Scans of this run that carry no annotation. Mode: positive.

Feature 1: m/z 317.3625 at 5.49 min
m/z,Height
149.0591,999
105.0326,179
150.0613,130
245.2271,80
151.0669,72
155.1059,54
273.1700,44
281.2458,41

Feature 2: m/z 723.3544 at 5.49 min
m/z,Height
337.1039,999
409.1962,210
338.1046,196
339.1094,138
345.2114,99
645.3224,94
543.2823,86
361.8774,80
405.2404,80
225.1589,77
125.0602,69
93.0703,66
721.3685,66
221.0857,63
324.2533,63
566.3541,63
105.0726,58
129.0717,58

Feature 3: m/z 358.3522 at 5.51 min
m/z,Height
163.0752,999
105.0328,342
322.3101,119
148.0617,91
240.2743,91
307.1505,87
133.0983,84
201.0431,84
239.2369,84
261.1152,80
275.2047,77
307.2620,77
322.3837,77
355.2779,77
356.2342,77
356.2768,77
105.0747,73
173.0638,73

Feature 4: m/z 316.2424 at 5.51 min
m/z,Height
149.0599,999
105.0332,331
296.2952,99
150.0635,93
223.0629,77
223.1035,72
187.1273,69
149.1353,67
181.0821,67
223.1391,67
235.2041,67
261.1441,64
148.9460,61
183.1418,61
253.1801,61
151.0662,59
167.8982,56
283.0275,56

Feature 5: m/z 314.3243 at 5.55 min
m/z,Height
149.0601,999
105.0334,370
150.0627,218
149.0212,104
249.2270,101
261.2212,101
127.1119,95
296.2937,81
151.1500,69
285.1579,69
129.0695,66
160.0196,66
279.2284,66
135.1129,60
259.1975,60
297.2948,60
312.2446,60
295.2019,57

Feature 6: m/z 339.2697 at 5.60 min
m/z,Height
337.1052,999
337.2355,114
212.0873,110
257.2428,77
151.1451,74
249.2162,74
154.0974,70
119.0837,63
152.0092,63
170.0406,63
214.1439,63
253.1093,60
337.1578,60
323.1211,50

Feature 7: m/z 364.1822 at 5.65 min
m/z,Height
164.0781,999
165.0827,631
186.1142,456
154.0703,386
271.2218,386
307.1575,368
138.0825,350
321.2853,350
209.1518,333
253.1485,333
319.1649,333
327.2641,333
191.1075,298
163.0761,263

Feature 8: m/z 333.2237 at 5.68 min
m/z,Height
149.0597,999
105.0320,229
150.0648,174
106.0375,159
331.1818,141
196.0818,92
198.9738,85
271.1990,85
133.0984,78
315.1604,78
197.0462,74
253.2467,74
206.8637,70
300.0320,70
331.1528,70
331.3357,63
315.2317,55
331.2203,52

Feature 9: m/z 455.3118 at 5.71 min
m/z,Height
266.1110,999
141.1113,308
453.1540,279
453.3179,279
225.1842,269
156.1080,221
286.2873,221
391.6956,221
209.1921,211
221.1095,211
378.2112,211
434.0590,211
437.3397,211
122.1054,202
173.1280,202
391.2747,202
133.0824,192
199.1758,192

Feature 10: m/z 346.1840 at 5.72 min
m/z,Height
163.0753,999
149.0607,657
344.3514,363
119.0495,333
105.0346,225
164.0785,147
150.0612,99
240.2343,75
312.3080,75
119.0837,69
325.1527,69
120.0546,63
166.0890,63
182.0144,63
193.1115,63
251.1628,63
319.8721,63
281.0401,60

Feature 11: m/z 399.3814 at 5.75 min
m/z,Height
296.2940,999
297.2986,307
298.2977,72

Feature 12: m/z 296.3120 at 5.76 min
m/z,Height
257.2486,999
258.2499,316
237.2225,290
275.2591,273
133.1259,265
95.0854,214
183.1803,205
183.0485,188
187.0103,188
235.2132,188
266.1704,188
127.1477,179
135.1175,179
238.8741,179
121.1012,171
123.0430,171
149.1329,171
151.1133,171

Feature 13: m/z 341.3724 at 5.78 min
m/z,Height
163.0745,999
105.0326,294
296.2943,160
164.0792,138
297.2993,134
212.0833,120
324.1783,94
303.1358,87
252.1152,83
261.1859,83
287.1591,83
109.1013,80
205.1173,80
299.1784,80
125.0181,76
213.1733,76
239.1293,76
131.0466,73

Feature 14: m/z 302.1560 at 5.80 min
m/z,Height
163.0749,999
105.0325,203
164.0760,136
165.0835,50

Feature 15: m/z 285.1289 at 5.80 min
m/z,Height
163.0755,999
105.0333,393
164.0785,167
197.0156,97
188.9731,89
193.2000,89
228.2016,82
283.1521,82
150.9986,78
159.1382,78
151.1477,74
164.1531,74
167.0466,74
177.1575,74
205.1943,74
223.2060,74
269.2119,74
235.2032,70

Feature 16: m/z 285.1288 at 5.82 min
m/z,Height
163.0750,999
105.0334,532
164.0762,140
106.0384,101
197.1021,54
247.1772,52
139.1452,50
118.0922,49
225.2290,49
112.0844,45
217.1951,45
103.0744,43
183.0513,43
247.2429,43
269.2528,43
145.1275,41
189.1617,41
204.1873,41

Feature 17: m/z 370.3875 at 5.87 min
m/z,Height
367.1539,999
353.3583,961
102.0923,922
219.9699,845
320.1532,845
361.2048,845
109.1051,807
368.2671,807
146.1256,769
207.1383,769
274.1899,769
179.1073,500

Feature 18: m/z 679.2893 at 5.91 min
m/z,Height
337.1043,999
365.1337,729
338.1037,292
366.1358,216
335.1850,93
341.2454,88
677.3326,83
337.2059,81
339.1078,76
627.7432,76
354.2118,66
219.0330,59
271.0973,59
153.1265,56
321.0500,56
511.6700,56
290.2059,54
350.2108,54

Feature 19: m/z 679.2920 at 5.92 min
m/z,Height
337.1035,999
365.1345,910
338.1087,266
335.1515,115
341.2464,115
366.1407,109
321.8376,86
452.2088,86
677.3514,83
105.0366,80
457.3304,71
110.0686,68
295.0488,68
362.2102,68
160.9918,65
365.1904,65
652.5508,65
658.4376,65

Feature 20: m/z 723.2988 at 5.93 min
m/z,Height
381.1099,999
385.2661,282
382.1142,172
383.1173,83
384.1010,62
365.1361,58
557.1982,56
123.9953,52
253.0155,50
384.2431,50
484.3333,50
510.0790,50
125.0580,48
277.1737,48
280.1707,48
435.6755,46
163.0726,44
242.1516,44

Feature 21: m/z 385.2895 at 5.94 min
m/z,Height
196.0945,999
138.0886,705
197.0949,196
141.1197,183
363.1342,176
105.0360,157
383.2423,150
218.0690,144
243.0094,144
290.1145,144
305.2197,137
371.2143,137
382.2078,137
160.1177,131
257.1945,131
327.0555,131
342.2094,131
131.0875,124

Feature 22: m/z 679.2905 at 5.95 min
m/z,Height
337.1042,999
365.1356,534
338.1052,171
366.1393,141
105.0317,90
163.0747,79
135.0828,72
367.1484,67
106.0347,62
321.6844,62
123.1202,51
642.3828,51
273.1701,49
503.3350,49
105.0686,46
357.2893,46
377.2140,46
507.2365,46

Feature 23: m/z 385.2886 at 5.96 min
m/z,Height
196.0935,999
138.0881,568
105.0320,163
363.2366,163
121.0597,157
305.8071,157
360.2509,150
256.2167,144
183.1292,137
142.0969,131
279.2321,131
367.3290,131
197.1031,124
274.1141,124
325.2890,124
383.2099,104

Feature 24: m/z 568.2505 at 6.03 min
m/z,Height
149.0604,999
341.1031,649
193.0860,580
150.0663,187
342.1022,162
105.0327,153
565.3090,109
565.9950,87
538.0035,84
173.1240,81
427.1034,78
151.0682,75
214.1498,69
242.1951,69
263.1722,69
279.1984,69
474.2272,69
246.1436,66

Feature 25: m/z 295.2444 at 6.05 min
m/z,Height
179.1410,999
277.2144,788
135.1173,249
235.1727,240
121.0983,232
257.2466,228
278.2184,219
133.1017,190
91.0540,181
259.2015,181
149.1301,156
127.0738,148
185.1344,135
117.0681,118
179.0041,110
277.0813,110
164.9870,105
95.0893,101

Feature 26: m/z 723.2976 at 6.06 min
m/z,Height
381.1096,999
382.1130,177
383.1156,118
414.0767,65
133.1007,60
163.0760,56
380.1468,45
323.1840,43
644.3044,40

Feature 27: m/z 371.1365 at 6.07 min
m/z,Height
163.0755,999
105.0336,997
369.1465,139
106.0384,101
369.1133,92
253.0146,85
357.0327,81
310.0945,60
137.0541,58
164.0790,56
190.9997,56
235.2438,56
235.0107,54
350.1626,54
173.0874,52
193.0146,52
227.1245,52
268.2596,52

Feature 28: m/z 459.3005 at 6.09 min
m/z,Height
191.1065,999
135.0808,310
192.1084,229
253.1436,203
107.0492,184
105.0334,177
309.2051,163
414.0735,156
163.0730,149
338.0487,130
173.0956,120
235.1389,92
117.0702,90
323.1562,90
325.1669,87
310.2085,85
328.0604,80
305.1526,78

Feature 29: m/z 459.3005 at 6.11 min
m/z,Height
191.1066,999
135.0785,407
310.0502,228
163.0742,211
338.0513,211
105.0336,205
192.1102,192
323.1646,176
414.0787,153
107.0496,150
253.1444,146
324.1660,143
309.2073,130
310.2098,114
233.9953,111
297.9941,107
235.1346,98
311.2160,88

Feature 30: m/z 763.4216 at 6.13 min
m/z,Height
421.2318,999
422.2366,242
146.9797,133
365.1358,125
321.1440,122
423.2417,71
163.0746,66
366.1331,65
221.0544,55
435.0937,51
180.0028,43
329.1801,43
437.0859,42

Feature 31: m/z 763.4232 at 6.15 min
m/z,Height
421.2310,999
365.1360,221
422.2372,142
146.9825,137
221.0536,82
423.0900,71
366.1383,69
321.1467,67
438.0815,62
400.2484,58
435.0832,57
92.0641,46
197.0265,46
396.1620,46
727.4064,46
183.0672,44
437.0835,44
164.9971,42

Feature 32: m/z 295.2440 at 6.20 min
m/z,Height
277.2163,999
151.1121,481
278.2188,283
135.1156,269
249.2199,201
259.2061,178
147.1157,161
153.0936,159
257.2466,159
161.1309,156
125.0961,127
137.1323,125
165.0942,122
119.0815,116
107.0861,110
135.0765,110
141.0914,110
105.0671,102

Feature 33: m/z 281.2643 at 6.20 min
m/z,Height
263.2370,999
245.2256,823
149.1341,659
119.0849,483
125.1314,439
105.0674,417
107.0848,417
135.0805,362
147.1140,351
161.1293,351
175.1520,351
235.2129,340
141.1292,307
243.2153,307
227.1454,296
163.1153,285
95.0815,274
153.1276,274

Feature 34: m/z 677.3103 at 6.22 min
m/z,Height
365.1361,999
366.1392,215
337.1032,112
367.1432,43

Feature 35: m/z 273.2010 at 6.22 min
m/z,Height
255.1737,999
197.1333,981
225.1260,846
182.1072,450
128.0618,369
183.1147,342
168.0957,324
212.1593,288
241.1627,288
157.1015,279
198.1364,279
185.1147,261
165.0824,243
210.1070,243
169.0981,225
141.0691,216
91.0578,207
169.0672,207

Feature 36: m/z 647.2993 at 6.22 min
m/z,Height
335.1256,999
336.1273,344
337.1041,265
334.1569,70
365.1381,69

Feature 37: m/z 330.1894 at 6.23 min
m/z,Height
149.0227,999
91.0526,330
149.0585,279
205.0852,225
150.0262,141
105.0312,74
150.0646,69
274.1930,64
313.1411,64
277.0349,62
306.8892,62
269.0846,59
240.2682,57
92.0622,54
191.0998,52
321.1569,52
177.1654,49
274.1700,49

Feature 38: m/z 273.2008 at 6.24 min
m/z,Height
255.1745,999
225.1259,687
197.1315,601
226.1319,237
256.1817,218
156.0942,189
212.1549,189
210.1024,175
217.1933,161
241.1504,156
240.1501,123
130.0743,118
142.0794,114
154.0702,109
182.1104,109
232.2195,104
185.1364,99
111.0763,95

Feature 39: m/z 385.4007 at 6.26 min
m/z,Height
324.3262,999
325.3301,368
271.1715,53
326.3323,53
383.2698,44

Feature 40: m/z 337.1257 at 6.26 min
m/z,Height
335.1245,999
316.1363,904
221.1135,635
129.0560,396
185.0147,381
335.2120,381
294.1414,365
235.1371,349
273.2360,349
292.1364,349
130.0154,333
259.1241,333
314.1307,333
151.1061,317
159.1131,317
309.1336,317
163.0798,301
293.1261,301

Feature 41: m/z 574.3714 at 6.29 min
m/z,Height
279.1598,999
149.0224,715
205.0854,588
301.1410,383
280.1622,159
150.0262,130
206.0888,98
297.2390,61

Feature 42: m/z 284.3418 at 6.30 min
m/z,Height
180.0784,999
149.1304,606
151.0270,589
181.0900,589
247.2363,426
261.2404,409
111.0785,393
124.0816,393
155.0984,393
161.1356,393
275.1484,393
249.1775,360
111.1182,344
152.0385,344
243.2325,344
268.0028,344
179.9948,328
251.9761,328

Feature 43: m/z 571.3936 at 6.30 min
m/z,Height
149.0234,999
279.1589,548
205.0849,476
227.1983,187
301.1386,158
206.0884,105
150.0255,99
280.1603,82
121.0267,63
295.2264,53
403.2331,53
293.2038,45
351.2346,41

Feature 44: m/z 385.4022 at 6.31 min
m/z,Height
324.3260,999
325.3290,235
383.2022,162
326.3303,58

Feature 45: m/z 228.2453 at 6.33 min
m/z,Height
186.9582,999
181.9521,515
163.9409,500
135.9461,421
149.0572,390
102.0922,375
145.9309,375
146.9076,375
195.1169,375
204.9607,359
164.9895,343
195.2113,343
93.0147,328
95.0466,328
119.0902,297
143.9538,297
171.1026,297
184.9687,297

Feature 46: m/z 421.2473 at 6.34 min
m/z,Height
341.2654,999
342.2727,256
227.1957,149
142.1182,69
133.0869,66
241.1473,66
284.1852,66
221.1449,63
301.2487,63
291.2670,61
145.1035,58
240.9868,58
265.2533,58
345.3908,58
371.1990,58
151.1011,55
299.2093,55
419.2956,55

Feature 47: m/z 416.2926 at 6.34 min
m/z,Height
319.2832,999
320.2852,319
151.0950,243
321.2962,116
271.1530,101
336.3139,72
183.0243,64
191.1410,64
273.1570,64
152.0974,61
97.1006,58
117.0703,58
293.0273,58
125.1314,55
203.1289,55
311.2652,55
414.3876,55
133.0858,52

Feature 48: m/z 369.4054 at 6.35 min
m/z,Height
324.3264,999
345.2095,264
325.3325,232
367.1437,100
328.2025,97
327.2004,94
145.0963,87
120.9591,81
227.1263,77
367.2665,77
123.1158,71
147.0691,71
107.0485,68
139.0045,68
130.9988,64
319.2537,64
97.9665,61
231.2117,61

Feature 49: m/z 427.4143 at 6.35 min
m/z,Height
324.3262,999
325.3293,224
326.3346,51

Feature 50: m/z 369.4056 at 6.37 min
m/z,Height
324.3250,999
327.2031,221
325.3316,191
345.2105,114
99.0596,91
113.1286,91
136.9201,91
367.1464,91
203.1770,88
231.0725,84
300.1075,84
112.0738,72
187.0212,72
287.2704,61
326.3279,61
328.2112,61
217.1966,53
346.2081,50

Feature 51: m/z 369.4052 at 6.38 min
m/z,Height
324.3270,999
325.3336,151
367.1419,113
227.1249,103
327.1994,100
367.1942,81
107.0855,77
111.1119,77
109.0676,74
303.9290,74
345.2158,74
106.0849,71
275.2014,71
145.0984,68
329.1947,68
149.0941,64
288.0019,64
327.1310,64

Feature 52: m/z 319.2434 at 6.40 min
m/z,Height
265.2499,999
283.2723,619
153.1289,397
265.1982,397
149.0576,381
195.1724,381
177.0886,365
199.1728,349
247.2405,349
248.2566,349
163.1443,333
265.2241,333
267.2581,333
129.0853,301
157.1230,301
165.1657,301
199.0606,301
227.2563,301

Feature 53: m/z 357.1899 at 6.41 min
m/z,Height
163.0749,999
177.0901,300
355.1101,258
105.0338,158
165.0718,154
119.0517,142
235.2528,96
117.0681,88
100.0654,85
323.6700,85
332.3186,85
232.1346,81
327.7137,81
91.0502,77
148.0617,77
161.1004,77
164.0740,77
207.1782,77

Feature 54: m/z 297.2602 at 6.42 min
m/z,Height
279.2311,999
153.1268,993
251.2379,579
261.2198,352
233.2247,338
161.0964,321
280.2353,310
135.1160,281
257.2444,259
243.2092,242
262.2233,214
123.1145,203
183.1378,163
137.1310,160
209.1497,155
121.1021,149
154.1303,149
181.1231,146

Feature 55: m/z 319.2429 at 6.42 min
m/z,Height
266.2535,999
263.1010,642
212.0831,571
317.3203,500
129.0875,476
135.1151,452
283.2657,452
285.2182,452
211.2069,381
265.2527,357
248.2486,309

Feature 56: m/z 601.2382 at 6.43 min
m/z,Height
193.1251,999
596.3909,999
342.7640,967
163.0822,902
596.4279,902
105.0339,838
598.4445,806
140.9780,773
141.1125,773
237.1839,773
581.2313,773
113.0567,741
150.0636,741
213.1586,741
245.2272,741
309.1920,741
594.4388,741
222.1304,709

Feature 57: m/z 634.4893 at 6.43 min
m/z,Height
617.4268,999
337.1035,495
319.2247,348
163.0771,341
618.4251,341
320.2246,256
285.1645,217
292.2448,201
91.0558,194
317.1832,186
129.0637,178
149.0915,178
322.3586,178
323.2494,178
131.0010,170
173.1291,170
179.1023,170
335.2315,170

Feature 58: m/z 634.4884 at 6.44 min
m/z,Height
617.4258,999
618.4274,408
177.1133,276
339.1577,265
285.1603,210
309.1850,199
121.0661,193
365.1392,193
632.3556,193
127.1454,188
293.1803,188
319.2240,177
337.1054,171
243.1240,160
462.2628,160
204.1814,149
619.4380,149
133.0840,143

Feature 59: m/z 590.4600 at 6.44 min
m/z,Height
573.4020,999
177.1139,519
574.4023,519
335.2624,480
133.0834,376
156.0755,360
265.1657,312
221.1351,264
575.4059,224
149.1013,208
131.0715,200
447.2528,200
253.1483,192
121.0622,184
135.0412,184
451.1989,184
489.3560,184
503.3066,184

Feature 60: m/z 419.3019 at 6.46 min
m/z,Height
163.0746,999
105.0333,467
417.1876,467
273.1504,376
394.2216,337
135.1175,324
280.2440,311
382.3205,311
308.1373,298
151.0791,285
164.0777,285
103.0749,272
319.1719,272
104.9504,260
166.0894,260
222.1186,260
257.1754,260
106.0359,246

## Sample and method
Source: Homo sapiens
Acquired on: maXis
Material: skin swab
Title: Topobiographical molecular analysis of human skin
